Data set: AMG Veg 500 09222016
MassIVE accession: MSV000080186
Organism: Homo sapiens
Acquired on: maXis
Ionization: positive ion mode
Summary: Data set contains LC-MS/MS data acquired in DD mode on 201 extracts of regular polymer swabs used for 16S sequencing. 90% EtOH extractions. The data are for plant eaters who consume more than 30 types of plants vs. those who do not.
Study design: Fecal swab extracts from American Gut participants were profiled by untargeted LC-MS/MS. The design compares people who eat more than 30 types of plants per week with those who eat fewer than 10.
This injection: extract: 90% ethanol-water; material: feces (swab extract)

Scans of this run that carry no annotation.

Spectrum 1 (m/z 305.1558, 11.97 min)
x=305.159 | int=100
x=303.141 | int=21
x=179.827 | int=19
x=98.983 | int=8
x=243.032 | int=8
x=303.289 | int=8
x=221.880 | int=7
x=182.157 | int=7
x=260.870 | int=5

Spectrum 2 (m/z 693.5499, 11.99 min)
x=552.535 | int=100
x=553.536 | int=38
x=691.465 | int=19
x=550.555 | int=19
x=184.075 | int=18
x=551.515 | int=16
x=676.568 | int=15
x=550.525 | int=13
x=693.550 | int=10
x=308.294 | int=10
x=551.587 | int=9
x=674.550 | int=8
x=283.263 | int=8
x=677.563 | int=8
x=326.309 | int=7
x=123.119 | int=7
x=554.552 | int=7
x=534.527 | int=7
x=691.579 | int=7
x=327.312 | int=6
x=142.081 | int=6
x=284.296 | int=6
x=341.325 | int=6
x=690.540 | int=5
x=121.103 | int=5
x=690.652 | int=5
x=370.279 | int=5
x=678.589 | int=5

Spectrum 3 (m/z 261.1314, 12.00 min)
x=261.133 | int=100
x=205.142 | int=13
x=259.243 | int=12
x=167.861 | int=8

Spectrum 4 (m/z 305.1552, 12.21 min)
x=305.156 | int=100
x=303.305 | int=30
x=303.139 | int=22
x=163.913 | int=20
x=285.230 | int=13
x=170.075 | int=12
x=245.097 | int=12
x=236.924 | int=11
x=121.090 | int=11
x=220.870 | int=10
x=187.128 | int=9
x=166.052 | int=8

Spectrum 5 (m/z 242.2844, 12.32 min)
x=242.288 | int=100
x=132.959 | int=17
x=184.900 | int=17
x=84.079 | int=14
x=201.188 | int=13
x=127.152 | int=12
x=194.843 | int=5

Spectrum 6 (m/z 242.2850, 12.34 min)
x=242.289 | int=100
x=85.104 | int=14
x=223.164 | int=12
x=89.057 | int=11
x=190.920 | int=11

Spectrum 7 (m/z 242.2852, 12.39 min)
x=242.287 | int=100
x=84.082 | int=11
x=123.112 | int=7
x=85.103 | int=6
x=233.939 | int=6
x=202.017 | int=5
x=96.041 | int=4
x=113.133 | int=4
x=95.087 | int=4
x=201.133 | int=3
x=203.833 | int=3

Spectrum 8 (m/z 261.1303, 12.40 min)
x=261.130 | int=100
x=127.152 | int=12
x=210.889 | int=8
x=109.102 | int=6
x=147.119 | int=6

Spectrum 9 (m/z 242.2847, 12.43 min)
x=242.285 | int=100
x=109.101 | int=12
x=190.875 | int=10
x=132.964 | int=7
x=231.919 | int=6
x=215.905 | int=6

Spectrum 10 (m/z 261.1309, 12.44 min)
x=261.130 | int=100
x=221.136 | int=11
x=208.874 | int=10
x=141.954 | int=9
x=249.914 | int=9
x=229.150 | int=9
x=236.896 | int=8
x=255.898 | int=7

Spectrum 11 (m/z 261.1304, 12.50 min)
x=261.132 | int=100
x=110.058 | int=12
x=153.138 | int=11
x=244.165 | int=10
x=125.070 | int=9
x=184.113 | int=9
x=254.948 | int=9
x=226.902 | int=6
x=209.879 | int=6

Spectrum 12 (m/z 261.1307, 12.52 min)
x=261.130 | int=100
x=242.040 | int=11
x=235.064 | int=11
x=155.984 | int=10
x=190.864 | int=10
x=233.151 | int=9
x=169.953 | int=7
x=231.879 | int=7
x=242.930 | int=4

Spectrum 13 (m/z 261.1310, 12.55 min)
x=261.131 | int=100
x=249.965 | int=17
x=259.113 | int=16
x=231.896 | int=15
x=254.882 | int=12
x=213.892 | int=10
x=226.886 | int=8
x=218.857 | int=6

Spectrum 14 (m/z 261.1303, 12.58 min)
x=261.129 | int=100
x=259.111 | int=12
x=219.939 | int=11
x=199.840 | int=9
x=191.064 | int=8
x=86.096 | int=7
x=239.973 | int=7
x=109.101 | int=6
x=231.902 | int=6
x=254.886 | int=6
x=221.096 | int=5
x=235.997 | int=4

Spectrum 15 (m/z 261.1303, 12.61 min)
x=261.131 | int=100
x=196.198 | int=12
x=112.088 | int=10
x=199.174 | int=8
x=246.101 | int=8
x=172.944 | int=7
x=118.920 | int=7
x=135.978 | int=7

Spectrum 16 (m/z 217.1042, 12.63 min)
x=217.101 | int=100
x=212.916 | int=14
x=133.102 | int=12
x=133.928 | int=12
x=129.102 | int=11
x=174.952 | int=11
x=191.106 | int=10
x=210.922 | int=8
x=80.946 | int=5

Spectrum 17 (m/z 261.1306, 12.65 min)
x=261.128 | int=100
x=173.003 | int=17
x=255.916 | int=17
x=137.973 | int=15
x=133.074 | int=12
x=153.979 | int=11
x=192.974 | int=11
x=164.983 | int=10
x=220.088 | int=9
x=226.893 | int=8
x=257.889 | int=8
x=90.947 | int=8
x=231.897 | int=8
x=183.031 | int=7
x=239.951 | int=6
x=189.923 | int=3

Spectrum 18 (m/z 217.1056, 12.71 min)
x=217.104 | int=100
x=169.099 | int=19
x=135.927 | int=18
x=174.105 | int=17
x=153.940 | int=14
x=151.933 | int=13
x=134.994 | int=13
x=207.015 | int=13
x=129.100 | int=12
x=116.972 | int=11
x=176.955 | int=11
x=136.910 | int=10
x=185.940 | int=9
x=85.100 | int=5
